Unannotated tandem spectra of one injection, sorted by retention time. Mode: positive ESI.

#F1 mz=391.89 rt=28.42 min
strong (>30%): 148.89 166.67 260.45 278.65
medium (5-30%): 112.48 259.59
weak (<5%): 149.97 277.52 279.59

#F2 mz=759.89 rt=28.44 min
strong (>30%): 280.93 281.92 298.06 298.71 299.57 359.43 428.82 429.75 502.75 503.68

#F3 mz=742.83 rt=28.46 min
strong (>30%): 351.05 524.66 574.46 584.21 630.20 637.94 695.86 705.60 725.17
medium (5-30%): 342.82

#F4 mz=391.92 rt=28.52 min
strong (>30%): 148.90 166.61 260.33 278.65
weak (<5%): 112.66 257.27 258.93 277.67 279.60

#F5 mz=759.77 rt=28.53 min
strong (>30%): 280.86 298.44 299.54 503.70
medium (5-30%): 266.83 357.95 359.57 428.63 429.72 502.67

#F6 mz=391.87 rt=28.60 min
strong (>30%): 148.90 166.65 278.62
medium (5-30%): 112.44 259.71 260.48
weak (<5%): 149.87 258.97 277.56 279.59

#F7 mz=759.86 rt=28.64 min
strong (>30%): 298.42 299.47 429.71 502.64 503.73
medium (5-30%): 280.91 281.89 358.42 359.50 428.72

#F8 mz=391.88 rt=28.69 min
strong (>30%): 148.90 166.66 260.35 278.64
weak (<5%): 112.55 149.93 259.29 261.47

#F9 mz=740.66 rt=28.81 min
strong (>30%): 237.08 517.09 541.01 564.42 587.29 592.91 681.11 722.19 726.89 740.35

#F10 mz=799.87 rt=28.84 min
strong (>30%): 373.03 576.04 652.85 713.43 725.19 731.02 766.82 793.10
medium (5-30%): 680.07

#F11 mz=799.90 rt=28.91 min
strong (>30%): 753.63 781.93
medium (5-30%): 781.17

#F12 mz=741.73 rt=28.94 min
strong (>30%): 737.41 741.45
medium (5-30%): 450.48 461.14 503.73 687.36 698.15 725.65 726.97 727.61

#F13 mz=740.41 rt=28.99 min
strong (>30%): 266.91 406.19 520.96 568.89 582.07 597.20 723.06
medium (5-30%): 676.81 696.57 740.20

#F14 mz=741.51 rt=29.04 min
strong (>30%): 300.24 673.35 731.56 741.77
medium (5-30%): 372.05 465.18 468.25 570.74 585.48 725.79

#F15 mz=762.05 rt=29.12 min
strong (>30%): 283.01 298.54 299.57 300.47 430.72 431.75 503.69 504.64 505.74 506.75

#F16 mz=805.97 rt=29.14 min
strong (>30%): 413.02 413.90 414.96 522.04 785.43
medium (5-30%): 359.97 466.10 605.24 652.72 805.79

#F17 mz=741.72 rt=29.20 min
strong (>30%): 583.01 595.22 694.98 695.64 705.77
medium (5-30%): 346.45 534.09 545.94 583.82 713.41

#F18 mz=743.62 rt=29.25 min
strong (>30%): 299.63 334.64 353.01 370.38 657.85 696.54 697.56 726.45 733.49
medium (5-30%): 610.86

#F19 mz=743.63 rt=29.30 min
strong (>30%): 697.26
medium (5-30%): 430.77 461.81 506.86 509.00 536.56 631.16 713.72 724.99 743.37

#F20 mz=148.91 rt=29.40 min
strong (>30%): 148.87
medium (5-30%): 78.75 92.83 115.93 116.73 121.65 130.63 134.38
weak (<5%): 107.61 146.97

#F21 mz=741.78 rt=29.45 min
strong (>30%): 741.44
medium (5-30%): 512.13 571.19 583.03 583.94 723.18
weak (<5%): 553.46 613.77 694.83 726.71

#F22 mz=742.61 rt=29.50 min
strong (>30%): 298.70 352.02 460.85 529.57 560.45 724.02 742.38
medium (5-30%): 472.89 600.21 696.21

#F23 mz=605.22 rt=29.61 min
strong (>30%): 493.00 549.03 594.95
medium (5-30%): 360.99 362.35 409.97 416.40 418.49 425.54 482.92

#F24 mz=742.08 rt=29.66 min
strong (>30%): 423.35 504.94 526.70 583.64 607.16 678.87
medium (5-30%): 241.03 297.45 591.06 629.89

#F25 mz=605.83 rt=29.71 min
strong (>30%): 493.06 549.25
medium (5-30%): 493.69 594.97 595.98
weak (<5%): 409.95 417.70 418.66 425.87 437.14

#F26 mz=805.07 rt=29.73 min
strong (>30%): 412.96 414.01
medium (5-30%): 608.93 699.07 784.44 786.11
weak (<5%): 236.78 267.72 785.18 786.88

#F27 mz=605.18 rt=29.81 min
strong (>30%): 493.00 549.03 595.01
medium (5-30%): 306.24 362.63 409.96 417.79 425.61 482.77 595.78

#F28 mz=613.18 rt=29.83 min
strong (>30%): 436.97 462.76 480.71 498.56 575.04 589.74
medium (5-30%): 341.83 357.77 609.84 610.84

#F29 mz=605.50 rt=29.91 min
strong (>30%): 493.09 549.24 594.87
medium (5-30%): 369.80 410.07 418.26 425.77 482.69 595.97 605.12

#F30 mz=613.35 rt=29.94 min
strong (>30%): 462.80 480.64 498.78 574.86
medium (5-30%): 324.37 357.71 416.86 493.78 500.95 591.51

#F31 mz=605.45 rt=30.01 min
strong (>30%): 493.09 549.22 594.91
medium (5-30%): 362.21 363.04 369.71 409.92 418.67 425.66 482.84

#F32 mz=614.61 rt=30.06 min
strong (>30%): 362.26 456.77 568.88
medium (5-30%): 306.34 377.91 418.40 434.56 575.01 576.08 611.05

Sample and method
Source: Pseudomonas aeruginosa
Instrument: LCQ Advantage
Strain: PA14
Treatment: untreated
Project: Biofilm inhibitor taurolithocholic acid alters colony morphology, specialized metabolism, and virulence of Pseudomonas aeruginosa
Keywords: Bile acids, biofilms, taurolithocholic acid
